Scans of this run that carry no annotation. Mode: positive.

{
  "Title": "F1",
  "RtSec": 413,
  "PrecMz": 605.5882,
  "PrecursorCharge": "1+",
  "msms": {"291.2512": 0.166, "299.2587": 1.000, "300.2639": 0.044, "324.2289": 0.052, "346.3349": 0.300, "346.6974": 0.083, "482.9043": 0.087, "527.8920": 0.034, "570.5470": 0.354, "571.1319": 0.071, "605.5859": 0.043}
}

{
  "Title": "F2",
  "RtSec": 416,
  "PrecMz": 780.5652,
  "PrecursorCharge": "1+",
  "msms": {"82.9440": 0.162, "104.1080": 0.227, "162.0136": 0.131, "184.0724": 1.000, "339.2919": 0.046, "389.3068": 0.354, "563.4873": 0.047, "721.4791": 0.080, "762.5723": 0.083}
}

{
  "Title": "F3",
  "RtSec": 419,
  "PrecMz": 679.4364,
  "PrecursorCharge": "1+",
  "msms": {"511.2422": 1.000, "512.0867": 0.051, "512.2415": 0.070, "567.3033": 0.247, "623.3528": 0.039, "679.4370": 0.216}
}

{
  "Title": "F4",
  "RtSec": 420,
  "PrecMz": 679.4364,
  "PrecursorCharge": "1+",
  "msms": {"511.2419": 1.000, "567.3063": 0.499, "568.3048": 0.084, "574.4864": 0.046, "623.3651": 0.325, "624.3704": 0.395, "661.6323": 0.057, "663.2963": 0.034, "679.4345": 0.545}
}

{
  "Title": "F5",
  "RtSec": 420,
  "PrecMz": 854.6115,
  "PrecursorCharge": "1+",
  "msms": {"105.0674": 0.161, "162.9567": 0.100, "184.0734": 0.901, "238.1864": 0.064, "523.4637": 0.085, "557.4236": 0.085, "559.4362": 0.063, "569.4617": 0.049, "571.4793": 0.073, "589.4265": 0.108, "591.4934": 0.073, "795.5289": 0.321, "796.5425": 0.114, "854.6009": 1.000}
}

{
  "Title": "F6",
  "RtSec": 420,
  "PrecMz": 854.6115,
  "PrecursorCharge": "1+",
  "msms": {"185.1291": 0.057, "517.4153": 0.144, "517.4423": 0.052, "671.6115": 0.032, "795.5396": 0.049, "854.6042": 1.000}
}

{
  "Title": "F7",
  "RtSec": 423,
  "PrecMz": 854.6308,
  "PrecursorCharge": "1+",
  "msms": {"87.0451": 0.062, "162.9552": 0.438, "184.0728": 0.163, "190.8805": 0.110, "229.1594": 0.121, "795.5294": 0.330, "836.6868": 0.074, "837.6570": 0.054, "854.6287": 1.000}
}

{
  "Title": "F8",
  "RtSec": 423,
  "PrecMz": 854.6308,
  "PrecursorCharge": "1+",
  "msms": {"71.0866": 0.058, "86.0981": 0.160, "184.0701": 0.056, "560.4404": 0.061, "563.4591": 0.199, "583.4318": 0.089, "589.4780": 0.091, "591.3021": 0.115, "687.5320": 0.039, "692.6480": 0.102, "708.5165": 0.071, "796.5323": 0.061, "803.6776": 0.071, "854.6191": 1.000}
}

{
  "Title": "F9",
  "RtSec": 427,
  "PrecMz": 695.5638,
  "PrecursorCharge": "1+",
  "msms": {"139.1104": 0.147, "311.2901": 0.299, "432.3426": 0.056, "636.4908": 0.057, "695.5577": 1.000}
}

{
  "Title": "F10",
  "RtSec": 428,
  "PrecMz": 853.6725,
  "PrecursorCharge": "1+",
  "msms": {"87.1010": 0.209, "147.1025": 0.145, "184.0724": 1.000, "221.1897": 0.116, "459.2492": 0.023, "574.4491": 0.048, "609.4427": 0.067, "670.6212": 0.090, "674.6467": 0.062, "794.5696": 0.086, "795.4893": 0.035, "795.5869": 0.050}
}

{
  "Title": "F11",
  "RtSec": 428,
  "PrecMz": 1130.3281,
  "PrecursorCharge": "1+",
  "msms": {"281.0481": 0.392, "297.0826": 0.048, "341.0221": 0.335, "355.0700": 0.684, "356.0675": 0.382, "371.0982": 1.000, "429.0883": 0.203, "445.1184": 0.314, "503.0979": 0.136, "845.6694": 0.090}
}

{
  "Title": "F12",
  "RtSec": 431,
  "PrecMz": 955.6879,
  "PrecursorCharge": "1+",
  "msms": {"95.0870": 0.060, "177.1294": 0.096, "211.1458": 0.144, "359.2556": 0.074, "557.3986": 0.045, "603.5350": 0.075, "629.5513": 0.099, "856.4911": 0.090, "921.7025": 0.116, "938.7516": 0.034, "955.6751": 1.000}
}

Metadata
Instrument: 6560 Q-TOF LC/MS
Study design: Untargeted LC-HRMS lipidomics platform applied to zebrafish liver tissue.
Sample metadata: run type: pooled QC
Data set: Lipidomics of zebrafish liver tissues
